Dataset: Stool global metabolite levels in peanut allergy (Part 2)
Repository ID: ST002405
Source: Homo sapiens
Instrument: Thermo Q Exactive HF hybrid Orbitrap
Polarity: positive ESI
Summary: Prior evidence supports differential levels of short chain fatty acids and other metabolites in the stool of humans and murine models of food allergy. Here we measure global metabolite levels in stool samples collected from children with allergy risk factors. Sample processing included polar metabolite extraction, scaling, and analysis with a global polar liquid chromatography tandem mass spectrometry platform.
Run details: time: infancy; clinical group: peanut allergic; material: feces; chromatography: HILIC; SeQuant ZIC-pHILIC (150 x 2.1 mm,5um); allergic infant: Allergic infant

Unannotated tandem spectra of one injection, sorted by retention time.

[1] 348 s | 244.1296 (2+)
strong (>30%): 116.071 227.103
medium (5-30%): 70.066 84.045 121.065 209.092

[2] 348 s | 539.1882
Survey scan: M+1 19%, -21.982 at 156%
strong (>30%): 313.090

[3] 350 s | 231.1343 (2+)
strong (>30%): 114.092 195.085 213.124
medium (5-30%): 72.082 84.081 86.061 98.061 99.064 126.091 131.118 171.113 183.085 213.096 231.136
weak (<5%): 70.066 98.032 144.102

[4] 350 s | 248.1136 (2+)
strong (>30%): 60.082 188.071 189.074 194.081 230.140
medium (5-30%): 61.085 69.034 70.066 81.034 86.060 98.061 115.063 116.058 118.066 119.069 144.077 146.060 147.064 182.081 184.133 202.145 212.092 212.111 230.102
weak (<5%): 86.097 97.029 99.045 110.060 126.055 145.084

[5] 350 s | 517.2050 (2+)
strong (>30%): 227.103 273.097
medium (5-30%): 69.034 70.066 81.034 83.050 84.045 99.045 109.029 111.044 116.071 127.039 129.055 175.060

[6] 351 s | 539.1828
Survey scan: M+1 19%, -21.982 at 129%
strong (>30%): 313.089

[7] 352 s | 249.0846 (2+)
strong (>30%): 249.085
medium (5-30%): 60.082 171.029 190.077 195.085 231.142
weak (<5%): 72.238 72.243 72.313 75.417 77.943 78.548 78.651 78.679 78.705 82.244 82.269 85.910 85.970 85.996 86.026 86.365 89.945 90.015 94.448 96.228 98.997 99.004 99.065 99.074 118.066 136.439 152.758 189.075 224.352 231.105

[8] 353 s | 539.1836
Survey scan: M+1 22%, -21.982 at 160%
strong (>30%): 313.089

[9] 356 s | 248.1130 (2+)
strong (>30%): 60.082 98.061 189.074 194.081 212.092 230.102 230.138
medium (5-30%): 61.085 69.034 70.066 81.034 86.061 97.029 118.065 119.069 126.055 146.060 147.064 182.081 184.133 188.071 202.144
weak (<5%): 86.097 110.060 212.111

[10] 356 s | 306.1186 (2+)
strong (>30%): 111.045 121.029 193.050 253.071
medium (5-30%): 55.019 65.040 83.050 115.040 153.055 163.039 211.060 271.082
weak (<5%): 55.055 135.045 139.040 161.045

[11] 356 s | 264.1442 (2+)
strong (>30%): 200.128 228.123 246.134
medium (5-30%): 86.097 87.032 126.038 186.058 218.138 246.079 264.148
weak (<5%): 228.069

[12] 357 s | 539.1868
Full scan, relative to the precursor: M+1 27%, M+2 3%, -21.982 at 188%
strong (>30%): 313.089

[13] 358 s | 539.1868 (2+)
strong (>30%): 313.089

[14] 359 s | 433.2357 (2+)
strong (>30%): 85.029 433.237
medium (5-30%): 130.087 144.102 253.144
weak (<5%): 57.034 60.082 67.055 81.071 84.082 151.112 169.122

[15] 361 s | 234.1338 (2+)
strong (>30%): 86.061 216.123 234.133
medium (5-30%): 69.034 72.081 87.045 104.071 111.044 115.063 121.029 170.118 188.127 198.112

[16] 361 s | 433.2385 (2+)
strong (>30%): 85.029 433.237
medium (5-30%): 60.082 130.087 144.102 253.144
weak (<5%): 57.034 58.066 67.055 81.071 84.082 122.027 123.117 151.112 169.122 298.201

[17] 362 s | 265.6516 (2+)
strong (>30%): 85.029 175.114 196.137
medium (5-30%): 55.055 58.996 60.082 67.055 79.055 81.071 81.467 85.135 85.148 85.211 86.032 88.040 91.055 93.070 95.086 105.070 107.878 131.454 142.091 154.596 155.099 162.107 163.115 168.106 174.613 195.635 256.648 300.312 310.202 365.250 425.256
weak (<5%): 54.126 105.001

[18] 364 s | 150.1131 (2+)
strong (>30%): 150.113
medium (5-30%): 70.066 88.076 132.102
weak (<5%): 114.092

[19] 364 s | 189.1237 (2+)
strong (>30%): 72.082 118.087 171.085
medium (5-30%): 55.055 143.118 147.064 189.122
weak (<5%): 84.045

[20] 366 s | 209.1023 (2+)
strong (>30%): 69.034 70.066 84.045 111.045 114.092 129.055 147.065 165.076 181.097
medium (5-30%): 55.055 72.081 83.050 85.029 87.044 99.045 103.039 110.072 149.107 150.116 163.123
weak (<5%): 57.034 96.045 131.503 191.070

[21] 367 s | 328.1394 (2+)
strong (>30%): 292.118 310.129
medium (5-30%): 91.055 103.055 105.070 120.081 130.065 132.081 166.087 178.086 244.097 264.123 328.139

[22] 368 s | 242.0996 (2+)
strong (>30%): 242.100
medium (5-30%): 112.037 224.090
weak (<5%): 61.012 74.523 74.527 74.612 77.800 77.890 77.945 77.950 81.423 81.447 81.453 83.061 85.026 85.045 85.190 86.366 89.061 89.088 89.199 90.523 93.315 93.476 96.229 97.942 102.897 107.884 108.517 122.060 131.437 131.447 138.572 150.103 153.053

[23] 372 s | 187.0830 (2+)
strong (>30%): 115.051 144.077
medium (5-30%): 99.056 170.056

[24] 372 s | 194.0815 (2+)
strong (>30%): 194.081
medium (5-30%): 69.034 81.034 86.061 98.061 109.029 110.060 176.070
weak (<5%): 70.066 125.048 126.055 130.065 138.055 148.075 158.060 159.045 166.086

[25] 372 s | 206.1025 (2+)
strong (>30%): 111.044 170.081 188.092 206.102
medium (5-30%): 55.055 60.045 69.034 77.908 82.066 83.050 84.045 110.061 126.055 128.071 129.055 146.082 171.066
weak (<5%): 50.750 70.698 71.547 74.624 77.771 77.832 77.852 77.884 77.913 77.946 85.151 85.157 88.974 89.046 98.060 98.074 107.879 131.429 138.567

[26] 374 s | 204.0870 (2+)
strong (>30%): 84.045 96.045 126.055 138.055 144.066 158.118 186.076
medium (5-30%): 60.045 67.055 81.034 85.538 97.029 98.060 112.113 121.778 123.044 127.039 141.055 168.065 169.050 186.059 187.060 204.087
weak (<5%): 54.124 56.051 68.050 78.259 81.699 85.455 85.484 86.356 89.564 89.684 95.049 108.044 151.039

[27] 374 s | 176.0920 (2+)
strong (>30%): 70.066 71.050 130.066 130.086 130.123
medium (5-30%): 74.061 88.076 134.081 158.081 176.092
weak (<5%): 116.071

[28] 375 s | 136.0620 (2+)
strong (>30%): 136.062
medium (5-30%): 119.036
weak (<5%): 92.025 94.041 109.051

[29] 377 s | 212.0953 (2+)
strong (>30%): 98.061 110.072 212.095
medium (5-30%): 58.066 69.034 70.066 83.061 86.061 97.029 109.076 156.077 166.098 182.081 194.079
weak (<5%): 68.050 72.081 90.092 93.045 95.061 96.069 109.029 123.011 195.076

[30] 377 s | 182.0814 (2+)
strong (>30%): 86.061 97.029 98.061 182.081
medium (5-30%): 69.034 70.066 136.076

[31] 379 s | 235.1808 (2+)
strong (>30%): 86.097 235.181
medium (5-30%): 58.066 217.126

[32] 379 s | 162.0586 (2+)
strong (>30%): 74.007 116.053 120.012 162.058
medium (5-30%): 56.050 58.066 70.066 73.011 74.024 74.061 102.055 116.107 145.032
weak (<5%): 84.045 100.076

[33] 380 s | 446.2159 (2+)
strong (>30%): 220.118
medium (5-30%): 90.056 202.108

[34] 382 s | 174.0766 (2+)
strong (>30%): 114.055
medium (5-30%): 60.045 72.045 87.045 96.045 97.029 156.066 156.103 174.076
weak (<5%): 88.076

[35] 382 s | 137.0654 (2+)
strong (>30%): 137.065
medium (5-30%): 110.035 119.035 120.039
weak (<5%): 55.030 64.411 67.030 82.041 93.029 94.040 95.044 107.870

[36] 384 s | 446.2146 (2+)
strong (>30%): 220.118
medium (5-30%): 90.056 202.108

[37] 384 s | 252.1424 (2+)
strong (>30%): 85.029 161.605 182.628
medium (5-30%): 58.996 60.082 79.055 81.071 93.070 105.001 148.597 162.112 300.365 338.233
weak (<5%): 55.055 77.910 85.152 91.055 154.597 168.612 272.185 284.183 382.256

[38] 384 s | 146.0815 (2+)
strong (>30%): 86.061 100.076 146.081
medium (5-30%): 72.081 82.066 91.055 128.050 128.071
weak (<5%): 78.592 85.900 118.065 131.023

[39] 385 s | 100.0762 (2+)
strong (>30%): 100.076
medium (5-30%): 56.050
weak (<5%): 55.055 72.081 78.780 82.066 83.086

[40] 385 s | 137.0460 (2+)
strong (>30%): 137.047
medium (5-30%): 110.035 119.035 120.040
weak (<5%): 55.030 82.041 93.028 94.041 95.044
